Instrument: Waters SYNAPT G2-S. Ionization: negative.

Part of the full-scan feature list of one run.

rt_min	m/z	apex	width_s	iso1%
19.04	239.068	5.9e2	32	-
19.09	949.675	1.5e3	160	-
19.09	92.928	1.0e3	203	-
19.09	286.862	8.1e2	198	-
19.09	441.254	5.1e2	139	-
19.14	230.900	1.2e3	203	-
19.14	349.205	6.5e2	373	-
19.19	296.891	1.7e3	219	-
19.19	298.888	1.3e3	181	-
19.19	288.859	8.4e2	174	-
19.19	206.994	7.3e2	254	-
19.19	441.302	7.3e2	361	-
19.24	201.941	1.0e3	40	-
19.24	156.895	8.9e2	90	-
19.24	432.866	8.2e2	187	-
19.24	366.875	7.1e2	197	-
19.24	158.892	6.6e2	251	-
19.24	434.864	6.1e2	181	-
19.24	206.943	5.8e2	127	-
19.24	570.839	5.5e2	29	-
19.24	164.895	5.4e2	209	-
19.29	102.957	4.8e3	216	-
19.29	170.944	2.1e3	229	-
19.29	308.917	2.0e3	23	-
19.29	204.941	1.8e3	32	-
19.29	104.954	1.4e3	226	-
19.29	162.893	1.3e3	222	-
19.29	568.841	1.1e3	20	-
19.29	202.940	1.0e3	49	-
19.29	159.894	9.8e2	209	-
19.29	500.854	9.4e2	116	-
19.29	198.942	9.4e2	64	-
19.29	364.878	9.3e2	197	-
19.29	172.942	8.5e2	191	-
19.29	636.828	7.2e2	23	-
19.29	203.942	6.4e2	98	-
19.29	704.817	5.6e2	14	-
19.29	584.817	5.2e2	32	-
19.37	248.961	3.7e4	17	5
19.37	316.949	2.5e4	17	5
19.37	384.936	1.3e4	17	6
19.37	452.924	8.9e3	17	9
19.37	238.932	7.3e3	26	-
19.37	520.911	6.2e3	17	-
19.37	306.920	6.0e3	23	-
19.37	588.900	3.7e3	17	-
19.37	374.908	3.6e3	20	-
19.37	442.895	3.2e3	20	-
19.37	510.883	3.0e3	17	-
19.37	578.871	2.3e3	20	-
19.37	240.929	2.3e3	29	-
19.37	656.888	1.9e3	17	-
19.37	672.861	1.6e3	14	-
19.37	594.846	1.5e3	17	-
19.37	646.857	1.5e3	20	-
19.37	662.832	1.4e3	14	-
19.37	526.857	1.3e3	17	-
19.37	458.869	1.3e3	23	-
19.37	376.905	1.2e3	23	-
19.37	724.875	1.1e3	14	-
19.37	444.893	1.0e3	17	-
19.37	714.847	9.8e2	17	-
19.37	730.821	9.6e2	17	-
19.37	740.849	9.4e2	14	-
19.37	390.883	9.3e2	20	-
19.37	688.836	8.6e2	14	-
19.37	512.880	8.5e2	23	-
19.37	494.912	8.4e2	17	-
19.37	265.951	8.3e2	43	-
19.37	562.898	8.1e2	14	-
19.37	333.938	7.7e2	23	-
19.37	580.868	7.5e2	14	-
19.37	379.159	7.3e2	35	-
19.37	798.808	7.0e2	14	-
19.37	610.819	6.5e2	14	-
19.37	808.838	6.0e2	14	-
19.37	528.854	5.8e2	14	-
19.37	460.865	5.7e2	14	-
19.37	299.920	5.6e2	20	-
19.37	746.797	5.2e2	14	-
19.37	358.937	5.2e2	14	-
19.42	112.986	2.9e4	20	3
19.42	180.973	1.4e4	17	-
19.42	468.898	3.7e3	17	-
19.42	536.886	3.2e3	17	-
19.42	604.873	2.8e3	17	-
19.42	400.910	2.6e3	17	-
19.42	332.923	2.6e3	17	-
19.42	157.012	1.7e3	23	-
19.42	264.935	1.5e3	17	-
19.42	426.924	1.3e3	17	-
19.42	292.987	1.2e3	20	-
19.42	231.932	1.1e3	93	-
19.42	620.849	1.0e3	14	-
19.42	224.999	1.0e3	373	-
19.42	360.975	9.8e2	17	-
19.42	552.860	9.7e2	14	-
19.42	407.190	9.0e2	41	-
19.42	290.949	8.9e2	17	-
19.42	446.906	8.4e2	12	-
